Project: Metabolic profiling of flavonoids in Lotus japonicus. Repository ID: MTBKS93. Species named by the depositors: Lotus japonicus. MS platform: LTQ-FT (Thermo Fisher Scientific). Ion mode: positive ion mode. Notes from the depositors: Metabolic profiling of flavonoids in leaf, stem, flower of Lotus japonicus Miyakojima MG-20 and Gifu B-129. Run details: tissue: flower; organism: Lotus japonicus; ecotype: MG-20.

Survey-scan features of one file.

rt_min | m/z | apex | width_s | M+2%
4.85 | 299.9635 | 3.9e4 | 4 | -
4.87 | 562.3389 | 5.9e4 | 3 | -
4.88 | 280.9929 | 3.1e4 | 6 | -
4.89 | 208.0394 | 1.6e4 | 15 | -
4.92 | 570.3261 | 8.4e4 | 3 | -
4.93 | 478.9889 | 6.0e4 | 3 | -
4.94 | 265.0154 | 3.5e4 | 7 | -
4.97 | 213.0180 | 2.7e4 | 4 | -
4.97 | 562.8377 | 1.9e4 | 9 | -
4.98 | 480.9847 | 4.6e4 | 6 | -
4.98 | 299.9635 | 4.6e4 | 8 | -
5.01 | 265.0154 | 3.1e4 | 11 | -
5.01 | 315.9411 | 2.8e4 | 11 | -
5.01 | 213.0182 | 2.1e4 | 9 | -
5.01 | 267.0131 | 1.8e4 | 14 | -
5.02 | 1101.6902 | 3.9e4 | 4 | -
5.04 | 333.1565 | 6.9e4 | 3 | -
5.13 | 376.0388 | 5.5e4 | 3 | -
5.15 | 299.9637 | 1.0e5 | 14 | -
5.17 | 276.9476 | 1.8e4 | 12 | -
5.18 | 208.0392 | 1.8e4 | 5 | -
5.20 | 315.9412 | 3.8e4 | 7 | -
5.20 | 301.9611 | 1.7e4 | 14 | -
5.20 | 378.0349 | 1.6e4 | 5 | -
5.21 | 478.9864 | 2.2e4 | 11 | -
5.21 | 213.0182 | 2.1e4 | 5 | -
5.23 | 334.9118 | 3.5e4 | 12 | -
5.24 | 562.3354 | 2.1e4 | 6 | -
5.27 | 814.9876 | 2.2e4 | 13 | -
5.29 | 1123.6775 | 7.4e4 | 5 | 35
5.29 | 816.9838 | 2.2e4 | 11 | -
5.30 | 342.1393 | 9.3e4 | 6 | -
5.32 | 810.9162 | 4.5e4 | 12 | -
5.32 | 1101.6954 | 4.0e4 | 8 | 25
5.32 | 378.0350 | 2.9e4 | 7 | -
5.32 | 376.0381 | 2.7e4 | 10 | -
5.33 | 811.4178 | 1.6e4 | 13 | -
5.35 | 1142.6600 | 2.2e4 | 17 | -
5.37 | 569.8267 | 2.7e4 | 11 | -
5.40 | 287.1617 | 6.0e4 | 4 | -
5.40 | 378.0351 | 1.9e4 | 7 | -
5.43 | 304.1502 | 4.9e4 | 7 | -
5.44 | 342.1062 | 3.0e4 | 6 | -
5.44 | 290.8470 | 2.6e4 | 4 | -
5.44 | 501.9793 | 2.1e4 | 6 | -
5.44 | 585.9409 | 1.9e4 | 6 | -
5.46 | 287.1618 | 6.5e4 | 9 | -
5.46 | 418.0179 | 2.1e4 | 8 | -
5.46 | 669.9021 | 2.1e4 | 6 | -
5.47 | 1141.6168 | 2.7e4 | 3 | -
5.52 | 288.1649 | 2.7e4 | 5 | -
5.52 | 342.8181 | 3.2e4 | 5 | -
5.52 | 464.7360 | 2.2e4 | 8 | -
5.52 | 716.6202 | 2.2e4 | 7 | -
5.54 | 684.6300 | 3.6e4 | 7 | -
5.54 | 736.6021 | 3.1e4 | 5 | -
5.54 | 768.5917 | 2.8e4 | 6 | -
5.54 | 432.7461 | 2.7e4 | 5 | -
5.54 | 646.6744 | 2.4e4 | 6 | -
5.54 | 594.7026 | 2.4e4 | 7 | -
5.54 | 770.5899 | 1.8e4 | 5 | -
5.55 | 292.8468 | 2.6e4 | 2 | -
5.55 | 820.5635 | 3.2e4 | 5 | -
5.55 | 516.7071 | 2.5e4 | 5 | -
5.55 | 858.5195 | 2.3e4 | 6 | -
5.55 | 686.6280 | 2.3e4 | 6 | -
5.55 | 394.7901 | 1.9e4 | 5 | -
5.55 | 738.5996 | 1.8e4 | 4 | -
5.55 | 822.5609 | 1.7e4 | 4 | -
5.57 | 380.7745 | 2.6e4 | 8 | -
5.58 | 1140.6204 | 9.1e4 | 5 | -
5.59 | 382.7709 | 3.4e4 | 3 | -
5.59 | 376.8058 | 2.3e4 | 6 | -
5.61 | 458.7699 | 2.7e4 | 7 | -
5.63 | 448.7413 | 3.0e4 | 6 | -
5.63 | 364.7797 | 3.0e4 | 4 | -
5.63 | 534.7003 | 2.3e4 | 4 | -
5.63 | 618.6619 | 2.1e4 | 4 | -
5.63 | 292.8451 | 1.8e4 | 5 | -
5.63 | 700.6249 | 1.8e4 | 4 | -
5.64 | 374.8086 | 3.5e4 | 6 | -
5.64 | 542.7314 | 2.3e4 | 6 | -
5.64 | 616.6641 | 2.2e4 | 4 | -
5.64 | 860.5181 | 1.6e4 | 4 | -
5.67 | 288.1639 | 2.8e4 | 4 | -
5.69 | 341.0251 | 6.7e4 | 3 | -
5.69 | 622.9242 | 5.3e4 | 3 | -
5.72 | 303.0701 | 2.1e4 | 5 | -
5.78 | 435.1139 | 4.4e4 | 4 | -
5.78 | 381.2594 | 1.7e4 | 5 | -
5.81 | 258.1099 | 4.0e4 | 8 | -
5.81 | 279.1298 | 1.7e4 | 5 | -
5.83 | 293.1453 | 5.0e4 | 5 | -
5.85 | 338.2537 | 1.7e4 | 8 | -
5.89 | 1102.6603 | 2.7e4 | 3 | -
5.90 | 609.2681 | 4.6e4 | 4 | -
5.91 | 368.2642 | 1.6e4 | 5 | -
5.94 | 376.0379 | 2.2e4 | 14 | -
5.94 | 381.0788 | 1.7e4 | 4 | -
5.96 | 637.2295 | 2.4e4 | 8 | -
5.96 | 378.0349 | 2.0e4 | 22 | -
6.00 | 396.2590 | 3.0e4 | 8 | -
6.00 | 811.4176 | 2.2e4 | 31 | -
6.02 | 549.2135 | 9.6e4 | 7 | -
6.02 | 282.1070 | 1.8e4 | 6 | -
6.03 | 504.1921 | 6.6e4 | 9 | -
6.03 | 227.5576 | 1.7e4 | 6 | -
6.05 | 352.2692 | 1.7e4 | 7 | -
6.07 | 262.1283 | 3.8e4 | 5 | -
6.07 | 489.1923 | 2.7e4 | 16 | -
6.07 | 328.1237 | 1.8e4 | 10 | -
6.07 | 1204.7592 | 1.7e4 | 7 | -
6.08 | 814.2814 | 1.6e4 | 6 | -
6.09 | 395.0932 | 1.1e5 | 3 | -
6.11 | 219.0263 | 7.1e4 | 10 | -
6.11 | 652.2292 | 4.2e4 | 6 | -
6.11 | 360.1492 | 3.3e4 | 4 | -
6.12 | 543.1322 | 9.2e4 | 7 | -
6.13 | 705.1847 | 4.9e4 | 7 | -
6.13 | 637.2295 | 4.8e4 | 4 | -
6.13 | 867.2368 | 1.7e4 | 6 | -
6.14 | 378.0365 | 8.1e4 | 3 | -
6.14 | 360.1497 | 4.8e4 | 3 | -
6.14 | 448.1660 | 2.5e4 | 9 | -
6.14 | 525.1214 | 2.0e4 | 6 | -
6.14 | 799.2821 | 2.0e4 | 8 | -
6.14 | 649.2184 | 1.9e4 | 6 | -
6.14 | 687.1743 | 1.8e4 | 5 | -
6.16 | 376.0378 | 2.4e4 | 13 | -
6.16 | 667.2289 | 2.2e4 | 5 | -
6.17 | 609.2657 | 6.4e4 | 3 | -
6.17 | 723.1951 | 7.2e4 | 8 | -
6.17 | 1189.4348 | 2.3e4 | 6 | -
6.17 | 704.2132 | 1.9e4 | 6 | -
6.17 | 476.1607 | 1.8e4 | 7 | -
6.19 | 707.2214 | 2.8e4 | 6 | -
6.20 | 519.1778 | 4.0e4 | 9 | -
6.24 | 810.3950 | 3.4e4 | 5 | -
6.25 | 810.4142 | 5.3e4 | 31 | -
6.25 | 610.2837 | 3.8e4 | 29 | -
6.27 | 309.1152 | 1.9e4 | 7 | -
6.28 | 304.1524 | 8.6e4 | 4 | -
6.28 | 610.2754 | 4.6e4 | 6 | -
6.28 | 395.0949 | 2.2e4 | 7 | -
6.30 | 427.0951 | 4.6e4 | 7 | -
6.30 | 810.9157 | 4.2e4 | 31 | -
6.33 | 1140.6544 | 7.8e4 | 17 | -
6.33 | 1123.6769 | 4.3e4 | 12 | -
6.33 | 376.0379 | 3.1e4 | 15 | -
6.33 | 307.0424 | 1.9e4 | 7 | -
6.33 | 401.1401 | 1.8e4 | 7 | -
6.34 | 387.1608 | 4.5e4 | 5 | -
6.37 | 533.1524 | 2.8e4 | 2 | -
6.38 | 365.1052 | 4.1e4 | 13 | -
6.39 | 370.1704 | 2.4e4 | 6 | -
6.39 | 1216.7575 | 1.8e4 | 9 | -
6.41 | 231.1337 | 6.5e4 | 5 | -
6.41 | 459.1832 | 3.3e4 | 5 | -
6.42 | 364.2692 | 5.1e4 | 8 | -
6.45 | 229.0933 | 1.1e5 | 8 | -
6.45 | 800.3026 | 3.7e4 | 5 | -
6.47 | 620.2394 | 5.4e4 | 8 | -
6.48 | 705.2134 | 3.9e4 | 4 | -
6.49 | 649.2185 | 3.1e4 | 6 | -
6.49 | 849.2260 | 2.1e4 | 6 | -
6.49 | 440.1761 | 1.7e4 | 4 | -
6.50 | 705.1855 | 7.5e4 | 9 | -
6.50 | 325.1127 | 7.4e4 | 7 | -
6.50 | 525.1214 | 5.0e4 | 7 | -
6.50 | 867.2377 | 3.1e4 | 8 | -
6.50 | 687.1742 | 3.0e4 | 7 | -
6.50 | 684.2553 | 2.5e4 | 7 | -
6.50 | 457.1662 | 2.5e4 | 7 | -
6.50 | 363.0686 | 2.4e4 | 4 | -
6.50 | 342.1392 | 2.3e4 | 4 | -
6.50 | 799.2821 | 1.9e4 | 9 | -
6.50 | 487.1656 | 1.7e4 | 7 | -
6.52 | 522.2027 | 6.3e4 | 8 | -
6.53 | 689.2112 | 3.1e4 | 6 | -
6.53 | 543.1319 | 1.1e5 | 14 | 9
6.53 | 637.2295 | 6.0e4 | 17 | -
6.53 | 416.1761 | 3.6e4 | 9 | -
6.53 | 432.1710 | 2.7e4 | 8 | -
6.53 | 706.1881 | 1.8e4 | 10 | -
6.54 | 249.2038 | 9.5e4 | 3 | -
6.55 | 448.1659 | 4.2e4 | 19 | -
6.55 | 462.1815 | 3.3e4 | 16 | -
6.55 | 446.1867 | 3.3e4 | 7 | -
6.55 | 702.2660 | 3.2e4 | 12 | -
6.56 | 527.1572 | 3.3e4 | 7 | -
6.56 | 238.0877 | 3.1e4 | 3 | -
6.56 | 490.1765 | 5.6e4 | 13 | -
6.56 | 746.3278 | 2.4e4 | 23 | -
6.56 | 383.0772 | 2.0e4 | 21 | -
6.56 | 503.2081 | 1.8e4 | 7 | -
6.56 | 696.7254 | 1.8e4 | 13 | -
6.56 | 1046.3291 | 1.7e4 | 7 | -
6.57 | 204.0859 | 1.1e5 | 4 | -
6.57 | 610.2020 | 2.3e4 | 3 | -
6.58 | 723.1952 | 7.3e4 | 20 | -
